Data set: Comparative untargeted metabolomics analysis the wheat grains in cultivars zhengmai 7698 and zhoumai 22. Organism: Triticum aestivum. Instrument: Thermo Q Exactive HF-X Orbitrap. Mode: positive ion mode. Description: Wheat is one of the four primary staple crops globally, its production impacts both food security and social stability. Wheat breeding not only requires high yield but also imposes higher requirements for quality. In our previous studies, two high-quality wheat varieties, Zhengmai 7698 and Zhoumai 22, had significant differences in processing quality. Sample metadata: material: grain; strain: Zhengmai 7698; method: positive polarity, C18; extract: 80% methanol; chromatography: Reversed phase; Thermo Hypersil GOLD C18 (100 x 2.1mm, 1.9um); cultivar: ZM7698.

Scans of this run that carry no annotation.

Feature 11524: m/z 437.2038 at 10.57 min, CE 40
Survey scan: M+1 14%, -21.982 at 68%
(437.2014 | 999) | (405.2758 | 33) | (369.1996 | 12) | (307.2799 | 13) | (302.2144 | 7) | (301.2115 | 66) | (300.9836 | 7) | (300.9387 | 7) | (180.9640 | 8) | (124.9377 | 62) | (90.9771 | 24) | (64.9781 | 15)

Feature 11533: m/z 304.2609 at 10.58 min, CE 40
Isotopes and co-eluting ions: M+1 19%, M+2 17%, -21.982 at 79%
(304.2610 | 999) | (300.9792 | 15) | (300.9429 | 13) | (214.7535 | 96) | (191.8274 | 7) | (90.9771 | 44)

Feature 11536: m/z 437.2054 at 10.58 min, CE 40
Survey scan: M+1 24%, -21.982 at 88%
(437.2016 | 999) | (405.2771 | 23) | (369.2019 | 8) | (307.2790 | 8) | (301.2114 | 45) | (300.9635 | 5) | (215.1015 | 19) | (180.9647 | 8) | (124.9377 | 67) | (90.9770 | 17) | (64.9781 | 21)

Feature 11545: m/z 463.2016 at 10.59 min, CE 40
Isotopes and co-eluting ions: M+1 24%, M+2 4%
(395.2141 | 123) | (328.2303 | 67) | (327.2269 | 999) | (90.9810 | 84) | (90.9738 | 116)

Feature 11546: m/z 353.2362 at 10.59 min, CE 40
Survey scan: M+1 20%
(340.2207 | 82) | (339.2205 | 999) | (322.2128 | 58) | (321.2100 | 669) | (110.9756 | 38) | (71.9514 | 32) | (56.9646 | 156)

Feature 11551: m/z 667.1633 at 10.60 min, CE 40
(571.2263 | 49) | (551.5372 | 47) | (463.2689 | 82) | (463.2011 | 999) | (410.2621 | 73) | (408.7014 | 49) | (395.2153 | 223) | (353.2309 | 94) | (327.2271 | 975) | (317.2065 | 48) | (300.9547 | 270) | (226.9522 | 365) | (158.9648 | 186) | (135.1160 | 42) | (90.9771 | 650) | (81.0706 | 46) | (74.0526 | 57)

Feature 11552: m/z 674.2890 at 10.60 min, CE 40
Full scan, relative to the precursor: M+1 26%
(674.2949 | 999) | (328.2277 | 174) | (327.2265 | 97) | (300.9771 | 229) | (300.9215 | 110) | (184.0738 | 110) | (104.1074 | 93) | (70.0255 | 67) | (53.0590 | 71)

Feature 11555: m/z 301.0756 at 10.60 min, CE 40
(301.0784 | 999) | (245.0791 | 54) | (216.0992 | 27) | (216.0661 | 69) | (189.0162 | 125) | (171.0056 | 93)

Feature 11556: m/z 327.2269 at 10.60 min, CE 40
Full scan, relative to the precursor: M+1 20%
(327.2268 | 999) | (300.9573 | 7) | (214.7189 | 24) | (214.6942 | 15)

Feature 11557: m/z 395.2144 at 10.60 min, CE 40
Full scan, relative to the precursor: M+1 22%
(328.2299 | 119) | (327.2269 | 999) | (90.9771 | 88)

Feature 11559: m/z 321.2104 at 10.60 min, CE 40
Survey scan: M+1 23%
(321.2096 | 999) | (319.1937 | 10) | (300.9898 | 12) | (300.9483 | 28) | (261.1139 | 10) | (241.1095 | 12) | (171.0294 | 16) | (146.9938 | 10) | (142.9987 | 14) | (128.9938 | 10) | (128.9819 | 44) | (123.0087 | 11) | (119.0143 | 11) | (115.9748 | 13) | (110.9817 | 29) | (110.9717 | 62) | (104.9981 | 13) | (97.9724 | 18) | (97.9642 | 22) | (84.9632 | 15) | (84.9573 | 13) | (72.9625 | 22) | (72.9575 | 10) | (71.9546 | 54) | (71.9494 | 26) | (70.9829 | 14) | (70.9787 | 13) | (56.9665 | 315) | (56.9629 | 56)

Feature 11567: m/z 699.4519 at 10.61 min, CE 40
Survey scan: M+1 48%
(631.4649 | 199) | (395.2151 | 56) | (328.2306 | 51) | (327.2271 | 999) | (90.9771 | 40)

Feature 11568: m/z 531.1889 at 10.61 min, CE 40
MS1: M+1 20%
(463.2018 | 375) | (395.2148 | 319) | (328.2318 | 43) | (327.2271 | 999) | (300.9778 | 36) | (226.9515 | 49) | (215.0314 | 162) | (158.9644 | 48) | (90.9771 | 308) | (58.0657 | 38)

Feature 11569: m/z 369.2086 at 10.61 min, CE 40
(369.2068 | 126) | (359.2641 | 80) | (356.1954 | 74) | (355.2639 | 53) | (355.1930 | 736) | (353.1773 | 47) | (342.2568 | 64) | (341.2543 | 626) | (338.1863 | 108) | (337.2581 | 35) | (337.1827 | 999) | (336.1688 | 44) | (335.1669 | 385) | (333.1513 | 123) | (324.2453 | 34) | (323.2435 | 370) | (305.2321 | 58) | (301.2124 | 95) | (300.9836 | 32) | (257.0830 | 34) | (237.0583 | 36) | (179.0522 | 31) | (165.0358 | 46) | (151.0208 | 43) | (146.9890 | 34) | (128.9632 | 32) | (126.9846 | 57) | (95.0858 | 31) | (90.9481 | 46) | (84.9604 | 105) | (81.0704 | 43) | (72.9378 | 86) | (70.9586 | 54) | (67.0547 | 31)

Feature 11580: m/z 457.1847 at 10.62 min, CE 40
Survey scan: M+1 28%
(457.1837 | 565) | (389.1985 | 203) | (327.2272 | 452) | (300.9663 | 87) | (90.9772 | 999)

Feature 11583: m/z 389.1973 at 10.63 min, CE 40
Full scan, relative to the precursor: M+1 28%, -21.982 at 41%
(389.1980 | 999) | (375.0709 | 21) | (357.0676 | 52) | (343.2108 | 21) | (325.2057 | 18) | (300.9661 | 122) | (287.0058 | 19) | (189.0347 | 20) | (73.0474 | 33)

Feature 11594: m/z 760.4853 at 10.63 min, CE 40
(437.2039 | 230) | (184.0733 | 999) | (124.9999 | 181) | (124.9377 | 99) | (86.0969 | 213) | (60.0815 | 37)

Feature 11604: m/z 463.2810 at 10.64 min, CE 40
(463.2828 | 111) | (395.2144 | 124) | (328.2305 | 82) | (327.2268 | 999) | (90.9771 | 216)

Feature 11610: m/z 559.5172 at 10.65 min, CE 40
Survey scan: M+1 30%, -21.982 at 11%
(559.5174 | 999) | (300.9646 | 11)

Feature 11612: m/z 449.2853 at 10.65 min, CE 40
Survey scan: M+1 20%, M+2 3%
(449.2912 | 445) | (382.2993 | 75) | (381.2975 | 999) | (300.9684 | 61) | (189.0514 | 39) | (90.9771 | 543)

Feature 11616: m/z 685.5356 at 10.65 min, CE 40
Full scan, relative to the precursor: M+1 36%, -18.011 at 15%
(381.2945 | 37) | (328.2293 | 42) | (327.2272 | 999) | (300.9840 | 46) | (300.9434 | 32)

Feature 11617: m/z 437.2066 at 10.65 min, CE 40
(405.2753 | 94) | (369.1985 | 169) | (301.2116 | 816) | (300.9589 | 358) | (180.9642 | 140) | (124.9376 | 999) | (90.9770 | 255) | (64.9781 | 822)

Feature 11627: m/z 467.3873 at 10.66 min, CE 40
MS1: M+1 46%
(453.3704 | 56) | (436.3635 | 67) | (435.3600 | 999)

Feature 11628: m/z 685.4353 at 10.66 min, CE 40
(685.4448 | 999) | (381.2953 | 16) | (327.2272 | 364) | (300.9893 | 12) | (300.9474 | 20)

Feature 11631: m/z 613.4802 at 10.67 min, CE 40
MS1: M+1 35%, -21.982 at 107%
(613.4804 | 999) | (300.9572 | 12) | (215.8740 | 25) | (215.8478 | 22)

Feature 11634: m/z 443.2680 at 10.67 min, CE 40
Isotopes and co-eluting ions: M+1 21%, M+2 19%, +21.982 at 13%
(443.2672 | 239) | (397.2624 | 182) | (359.2467 | 182) | (355.2521 | 58) | (342.2400 | 58) | (341.2361 | 999) | (323.2256 | 357) | (131.0017 | 37) | (112.9914 | 48) | (56.9655 | 172)

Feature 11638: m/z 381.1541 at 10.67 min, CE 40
(300.9817 | 999) | (300.9406 | 639)

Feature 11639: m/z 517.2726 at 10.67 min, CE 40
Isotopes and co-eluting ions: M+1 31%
(459.2484 | 64) | (415.2282 | 229) | (382.2993 | 60) | (381.2971 | 999) | (300.9568 | 52) | (262.2528 | 71) | (158.9641 | 347) | (146.9820 | 31) | (104.1074 | 122) | (90.9771 | 800) | (88.9978 | 75) | (86.0965 | 34)

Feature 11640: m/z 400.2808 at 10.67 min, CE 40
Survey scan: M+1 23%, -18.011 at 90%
(368.2475 | 48) | (340.2521 | 35) | (333.2961 | 43) | (332.2924 | 595) | (90.9771 | 999) | (84.9602 | 37)

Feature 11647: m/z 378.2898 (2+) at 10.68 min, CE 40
(415.2731 | 35) | (396.2985 | 15) | (378.2888 | 999) | (368.3015 | 18) | (359.2470 | 46) | (355.2525 | 16) | (350.2897 | 25) | (342.2398 | 42) | (341.3040 | 18) | (341.2361 | 264) | (324.2302 | 23) | (323.2260 | 136) | (300.9742 | 17) | (245.6608 | 30) | (245.1586 | 116) | (223.0490 | 106) | (167.0235 | 14) | (149.0122 | 132) | (131.0016 | 187) | (112.9916 | 22) | (112.0284 | 210) | (109.1015 | 24) | (103.0231 | 16) | (100.9912 | 14) | (97.1013 | 11) | (95.0860 | 40) | (90.0154 | 14) | (85.1017 | 53) | (83.0859 | 18) | (81.0705 | 32) | (75.0104 | 14) | (71.0862 | 103) | (69.0705 | 20) | (67.0550 | 19) | (57.0706 | 144) | (56.9656 | 56)

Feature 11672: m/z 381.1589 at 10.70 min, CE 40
(300.9550 | 233) | (214.9970 | 999)

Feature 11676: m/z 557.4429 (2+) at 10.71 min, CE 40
(539.5227 | 192) | (415.2728 | 44) | (378.7914 | 322) | (378.2890 | 999) | (359.2461 | 42) | (341.2362 | 207) | (323.2255 | 92) | (245.1587 | 90) | (223.0490 | 88) | (149.0123 | 82) | (131.0017 | 105) | (112.0284 | 157) | (95.0860 | 47) | (85.1018 | 38) | (81.0705 | 33)

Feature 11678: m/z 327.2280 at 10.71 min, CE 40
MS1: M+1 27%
(327.2267 | 999) | (313.2051 | 10) | (310.3095 | 10) | (300.9774 | 7) | (89.0601 | 7) | (57.0705 | 5)

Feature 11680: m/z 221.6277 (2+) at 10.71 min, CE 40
(300.9861 | 44) | (300.9428 | 52) | (162.1279 | 70) | (160.0762 | 44) | (148.0755 | 39) | (138.0914 | 199) | (109.1016 | 63) | (96.0812 | 135) | (95.0861 | 120) | (90.9771 | 999) | (81.0705 | 99) | (67.0549 | 72) | (62.4988 | 31) | (58.0659 | 804)

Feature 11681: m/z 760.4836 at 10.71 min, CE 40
(760.4766 | 191) | (437.2039 | 308) | (184.0733 | 999) | (142.9482 | 31) | (125.0000 | 171) | (124.9376 | 128) | (86.0969 | 224) | (60.0815 | 39)

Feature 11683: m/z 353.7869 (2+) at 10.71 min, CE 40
(440.3054 | 57) | (397.2640 | 31) | (367.2704 | 44) | (366.2682 | 255) | (364.2506 | 34) | (359.2466 | 55) | (353.7865 | 999) | (348.2576 | 88) | (342.2403 | 45) | (341.2365 | 255) | (339.2208 | 113) | (323.2257 | 75) | (321.2107 | 73) | (310.3104 | 110) | (300.9711 | 40) | (293.2849 | 29) | (220.6561 | 171) | (183.6377 | 51) | (174.6325 | 49) | (167.0223 | 36) | (149.0123 | 293) | (131.0016 | 274) | (112.9916 | 54) | (109.1018 | 40) | (98.9758 | 41) | (97.1017 | 52) | (95.0861 | 77) | (85.1018 | 58) | (83.0861 | 52) | (81.0704 | 46) | (71.0863 | 122) | (69.0706 | 61) | (67.0549 | 40) | (57.0707 | 215) | (56.9656 | 200) | (55.0549 | 35)

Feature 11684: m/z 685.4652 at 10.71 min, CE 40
(421.1346 | 179) | (327.2281 | 999) | (300.9732 | 458)

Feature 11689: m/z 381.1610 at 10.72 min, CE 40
(300.9653 | 274) | (214.6222 | 999)

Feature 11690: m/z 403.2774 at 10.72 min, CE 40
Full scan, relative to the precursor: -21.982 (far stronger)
(403.2783 | 548) | (357.2090 | 62) | (330.2455 | 59) | (329.2428 | 999) | (137.0186 | 494) | (104.9927 | 89)

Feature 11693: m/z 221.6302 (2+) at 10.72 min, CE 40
(300.9841 | 32) | (213.6400 | 60) | (213.6138 | 203) | (203.1551 | 31) | (162.1275 | 68) | (160.0762 | 50) | (148.0758 | 42) | (138.0914 | 162) | (123.1168 | 35) | (109.1011 | 71) | (96.0814 | 160) | (95.0861 | 125) | (90.9772 | 999) | (81.0705 | 112) | (67.0549 | 69) | (58.0659 | 799)
